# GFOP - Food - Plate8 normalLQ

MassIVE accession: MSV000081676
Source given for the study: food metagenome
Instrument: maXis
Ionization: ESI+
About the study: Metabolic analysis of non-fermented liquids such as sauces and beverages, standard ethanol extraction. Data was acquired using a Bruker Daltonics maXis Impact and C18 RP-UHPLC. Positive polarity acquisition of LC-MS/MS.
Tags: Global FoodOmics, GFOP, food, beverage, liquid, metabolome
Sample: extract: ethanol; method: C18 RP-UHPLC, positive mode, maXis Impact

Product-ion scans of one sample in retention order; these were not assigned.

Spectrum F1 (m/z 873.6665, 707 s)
mz | RA
:--- | :---
267.238 | 2
269.255 | 2
281.254 | 2
282.260 | 1
295.272 | 2
296.275 | 1
305.256 | 1
306.261 | 1
307.272 | 2
308.275 | 1
309.288 | 3
310.291 | 2
787.552 | 1
788.046 | 1
788.537 | 1
789.028 | 1
810.056 | 1
844.566 | 1
845.077 | 1
870.232 | 1
870.568 | 1
871.574 | 1
871.640 | 1
873.666 | 100

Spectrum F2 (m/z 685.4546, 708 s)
mz | RA
:--- | :---
253.225 | 1
255.237 | 1
609.416 | 1
625.457 | 1
667.805 | 1
681.966 | 1
682.214 | 1
682.469 | 1
683.460 | 1
683.546 | 1
685.454 | 100

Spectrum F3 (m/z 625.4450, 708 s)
mz | RA
:--- | :---
281.251 | 2
283.267 | 1
289.949 | 1
331.963 | 1
393.981 | 3
413.988 | 2
415.979 | 2
455.996 | 2
476.008 | 2
478.002 | 4
479.005 | 1
540.020 | 11
541.021 | 2
558.030 | 5
622.045 | 100
623.046 | 22
623.407 | 1
625.445 | 16

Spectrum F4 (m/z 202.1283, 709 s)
mz | RA
:--- | :---
131.077 | 3
145.092 | 12
146.101 | 8
161.090 | 4
173.089 | 7
174.096 | 100
175.099 | 4
202.127 | 18

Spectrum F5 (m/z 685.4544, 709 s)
mz | RA
:--- | :---
682.472 | 1
685.454 | 100

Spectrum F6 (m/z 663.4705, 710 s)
mz | RA
:--- | :---
157.120 | 2
175.142 | 2
233.182 | 2
351.235 | 3
380.257 | 2
380.763 | 3
383.149 | 5
409.278 | 4
438.302 | 6
438.803 | 2
439.215 | 31
440.217 | 6
447.305 | 3
467.319 | 3
467.822 | 2
495.280 | 100
496.282 | 31
496.340 | 2
497.282 | 4
505.344 | 4
525.359 | 2
551.343 | 77
552.346 | 37
553.352 | 5
554.397 | 2
603.441 | 3
607.407 | 44
608.408 | 21
609.411 | 4
621.452 | 2
659.945 | 4
660.205 | 4
660.455 | 4
660.704 | 4
661.473 | 5
663.468 | 18

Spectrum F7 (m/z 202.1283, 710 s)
mz | RA
:--- | :---
130.068 | 3
145.093 | 14
146.100 | 7
161.090 | 5
173.085 | 5
174.095 | 100
175.100 | 9
202.130 | 16

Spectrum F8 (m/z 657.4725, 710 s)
mz | RA
:--- | :---
409.279 | 1
438.297 | 1
495.279 | 2
551.345 | 2
655.455 | 25
657.472 | 100

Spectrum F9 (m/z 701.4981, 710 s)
mz | RA
:--- | :---
309.294 | 2
310.286 | 1
698.496 | 2
699.484 | 19
699.991 | 1
701.500 | 100

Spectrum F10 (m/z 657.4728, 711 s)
mz | RA
:--- | :---
310.301 | 1
467.313 | 1
655.455 | 20
657.473 | 100

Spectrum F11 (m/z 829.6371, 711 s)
mz | RA
:--- | :---
267.243 | 1
269.258 | 2
281.257 | 2
282.259 | 1
295.273 | 2
307.269 | 2
308.274 | 1
309.288 | 5
310.295 | 1
745.013 | 1
765.522 | 1
800.546 | 1
801.057 | 1
801.542 | 1
808.888 | 1
811.534 | 1
811.861 | 2
812.193 | 1
826.202 | 2
826.542 | 3
826.884 | 1
827.023 | 1
827.217 | 2
827.544 | 1
827.637 | 1
828.062 | 1
829.639 | 100

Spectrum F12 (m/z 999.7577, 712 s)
mz | RA
:--- | :---
255.239 | 4
256.241 | 2
309.286 | 5
310.286 | 3
800.555 | 1
822.554 | 2
995.807 | 2
996.804 | 1
999.759 | 100

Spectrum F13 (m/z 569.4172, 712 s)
mz | RA
:--- | :---
214.129 | 3
558.390 | 8
559.398 | 2
567.350 | 4
567.404 | 26
569.418 | 100

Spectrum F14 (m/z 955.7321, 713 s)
mz | RA
:--- | :---
255.238 | 4
256.241 | 2
309.291 | 2
310.290 | 2
951.775 | 1
952.781 | 1
955.731 | 100

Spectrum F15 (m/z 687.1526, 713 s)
mz | RA
:--- | :---
380.261 | 3
389.263 | 3
409.279 | 6
438.298 | 6
554.388 | 3
622.438 | 2
668.138 | 5
671.468 | 3
684.961 | 3
685.452 | 20
687.154 | 100

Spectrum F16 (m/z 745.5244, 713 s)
mz | RA
:--- | :---
283.280 | 2
309.286 | 3
496.372 | 2
741.578 | 3
742.532 | 3
742.592 | 10
743.426 | 2
743.511 | 42
743.587 | 4
744.016 | 21
745.525 | 100

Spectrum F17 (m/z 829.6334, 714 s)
mz | RA
:--- | :---
133.088 | 2
309.288 | 8
743.507 | 4
744.014 | 3
765.530 | 2
800.548 | 14
801.038 | 11
801.556 | 5
802.072 | 2
812.883 | 2
826.196 | 3
826.539 | 3
826.583 | 3
826.871 | 5
827.200 | 3
827.503 | 2
827.626 | 2
828.063 | 2
829.638 | 100

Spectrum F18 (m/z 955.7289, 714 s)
mz | RA
:--- | :---
255.239 | 3
256.242 | 2
281.255 | 1
283.268 | 1
309.287 | 4
310.289 | 2
311.291 | 1
951.774 | 1
952.788 | 1
955.729 | 100

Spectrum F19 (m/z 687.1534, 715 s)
mz | RA
:--- | :---
273.199 | 2
351.237 | 2
380.260 | 3
389.260 | 2
409.274 | 3
438.299 | 3
447.301 | 3
496.849 | 1
505.353 | 2
554.389 | 1
563.395 | 4
583.407 | 1
612.428 | 1
621.435 | 2
670.799 | 1
671.131 | 2
671.460 | 2
679.470 | 2
683.479 | 1
685.460 | 6
687.152 | 100

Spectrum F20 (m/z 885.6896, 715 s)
mz | RA
:--- | :---
255.240 | 4
256.243 | 2
257.239 | 1
283.268 | 3
284.271 | 1
309.286 | 1
778.542 | 1
779.526 | 1
800.537 | 1
801.041 | 1
801.550 | 1
883.236 | 1
883.638 | 1
885.687 | 100

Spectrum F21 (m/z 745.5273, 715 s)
mz | RA
:--- | :---
283.270 | 2
309.287 | 5
310.287 | 2
712.494 | 2
741.561 | 2
742.509 | 2
742.587 | 8
743.510 | 56
743.591 | 2
743.636 | 2
744.011 | 28
745.526 | 100

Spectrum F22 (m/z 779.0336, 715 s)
mz | RA
:--- | :---
305.255 | 2
307.274 | 2
309.232 | 2
309.287 | 30
310.289 | 6
743.516 | 3
744.012 | 2
744.511 | 2
775.216 | 2
775.497 | 2
776.046 | 3
776.549 | 4
777.008 | 2
777.272 | 3
777.532 | 4
779.034 | 100

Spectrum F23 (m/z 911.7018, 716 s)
mz | RA
:--- | :---
255.239 | 3
256.240 | 2
309.287 | 3
310.290 | 2
907.740 | 1
911.702 | 100

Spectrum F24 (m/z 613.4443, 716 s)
mz | RA
:--- | :---
610.541 | 3
611.341 | 2
611.431 | 25
611.539 | 2
613.445 | 100

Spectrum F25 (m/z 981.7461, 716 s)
mz | RA
:--- | :---
281.255 | 4
282.257 | 3
309.286 | 5
310.292 | 2
311.293 | 1
911.712 | 1
912.704 | 1
977.773 | 1
978.788 | 1
981.745 | 100

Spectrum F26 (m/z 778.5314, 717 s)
mz | RA
:--- | :---
309.286 | 36
310.289 | 5
699.493 | 4
712.474 | 4
712.967 | 3
775.528 | 8
776.556 | 4
777.029 | 6
778.531 | 100

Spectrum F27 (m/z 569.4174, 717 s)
mz | RA
:--- | :---
558.391 | 3
567.399 | 26
567.483 | 2
569.417 | 100

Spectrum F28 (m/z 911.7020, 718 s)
mz | RA
:--- | :---
255.238 | 3
256.243 | 2
309.288 | 3
310.291 | 2
907.748 | 1
908.755 | 1
911.702 | 100

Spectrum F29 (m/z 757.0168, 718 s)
mz | RA
:--- | :---
283.271 | 2
309.286 | 21
310.292 | 5
721.500 | 4
721.996 | 3
755.491 | 3
757.019 | 100

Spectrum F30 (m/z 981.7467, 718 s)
mz | RA
:--- | :---
281.256 | 5
282.253 | 2
283.269 | 1
309.289 | 5
310.291 | 2
757.508 | 1
911.699 | 1
977.800 | 1
978.792 | 1
981.745 | 100

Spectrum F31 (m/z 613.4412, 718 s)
mz | RA
:--- | :---
331.180 | 1
559.536 | 2
610.499 | 2
611.429 | 29
613.445 | 100

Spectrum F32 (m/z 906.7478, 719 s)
mz | RA
:--- | :---
253.217 | 1
255.238 | 100
256.202 | 1
256.242 | 14
257.241 | 1
281.255 | 11
282.258 | 1
283.271 | 12
284.273 | 2
291.278 | 2
299.268 | 2
309.287 | 87
310.290 | 19
311.296 | 2
353.311 | 3
441.363 | 1
735.012 | 2
756.517 | 2
757.021 | 1
803.063 | 1
904.647 | 1
906.745 | 22

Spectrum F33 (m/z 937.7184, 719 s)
mz | RA
:--- | :---
281.255 | 3
282.259 | 3
309.288 | 3
310.291 | 3
311.294 | 1
933.767 | 1
934.761 | 1
937.719 | 100

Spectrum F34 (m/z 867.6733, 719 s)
mz | RA
:--- | :---
255.238 | 1
256.242 | 1
309.289 | 1
310.291 | 2
734.508 | 1
867.674 | 100

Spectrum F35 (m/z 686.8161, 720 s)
mz | RA
:--- | :---
117.097 | 2
175.137 | 2
186.127 | 1
215.155 | 1
283.270 | 1
309.283 | 2
342.228 | 1
389.262 | 2
409.278 | 4
438.297 | 3
438.797 | 3
447.307 | 3
467.313 | 1
467.827 | 2
468.324 | 1
487.334 | 1
496.348 | 2
525.362 | 1
525.866 | 1
554.384 | 2
563.392 | 2
615.511 | 1
621.429 | 2
641.957 | 1
679.478 | 2
684.489 | 2
684.955 | 2
686.819 | 100

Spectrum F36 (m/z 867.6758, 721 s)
mz | RA
:--- | :---
255.240 | 2
256.241 | 2
309.287 | 2
310.291 | 2
867.675 | 100

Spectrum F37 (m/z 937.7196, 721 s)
mz | RA
:--- | :---
281.255 | 3
282.257 | 2
309.287 | 3
310.290 | 2
867.669 | 1
868.682 | 1
933.762 | 1
934.764 | 1
937.718 | 100

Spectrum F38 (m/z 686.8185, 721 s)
mz | RA
:--- | :---
117.096 | 1
186.129 | 2
309.283 | 3
313.207 | 1
322.216 | 1
342.227 | 1
380.252 | 3
389.259 | 2
409.277 | 3
409.777 | 1
438.293 | 2
438.801 | 2
447.303 | 3
467.324 | 3
467.822 | 1
496.332 | 1
496.838 | 1
505.347 | 2
525.360 | 2
554.383 | 2
554.885 | 1
555.386 | 1
563.389 | 1
615.509 | 1
621.430 | 3
679.479 | 5
686.817 | 100

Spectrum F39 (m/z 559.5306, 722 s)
mz | RA
:--- | :---
556.409 | 2
557.383 | 10
557.455 | 10
559.530 | 100

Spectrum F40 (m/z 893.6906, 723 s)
mz | RA
:--- | :---
281.256 | 3
282.258 | 1
309.286 | 2
310.290 | 2
890.739 | 1
893.690 | 100
